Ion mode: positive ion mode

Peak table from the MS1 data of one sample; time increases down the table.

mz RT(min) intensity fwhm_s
142.990 0.57 1.0e2 27
154.968 0.58 9.3e1 9
382.840 0.59 6.7e1 17
149.936 0.59 5.6e1 9
128.952 0.61 7.1e1 15
147.942 0.62 9.4e1 10
185.986 0.63 5.1e1 11
161.970 0.63 3.9e1 17
297.082 0.63 8.3e1 15
144.963 0.63 4.0e1 3
281.054 0.65 4.9e1 6
380.845 0.66 5.5e1 6
116.953 0.66 4.8e1 2
142.960 0.66 3.9e1 7
147.936 0.68 5.9e1 5
230.890 0.68 1.0e2 3
318.873 0.69 8.7e1 7
417.873 0.70 7.4e1 5
562.813 0.71 9.1e1 5
302.894 0.71 6.8e1 2
575.826 0.72 1.2e2 4
399.906 0.72 9.7e1 4
417.882 0.72 6.9e1 4
530.854 0.72 6.5e1 2
740.758 0.72 4.9e1 3
346.885 0.73 9.6e1 4
126.993 0.73 8.8e1 5
632.800 0.73 8.2e1 3
804.760 0.73 6.4e1 3
616.811 0.73 6.2e1 2
850.718 0.73 5.7e1 4
819.231 0.73 5.2e1 3
749.759 0.73 4.5e1 3
798.751 0.73 4.4e1 2
871.725 0.73 4.2e1 3
576.821 0.74 1.4e2 5
658.819 0.74 1.2e2 3
690.782 0.74 1.1e2 5
689.796 0.74 1.1e2 4
446.862 0.74 1.1e2 5
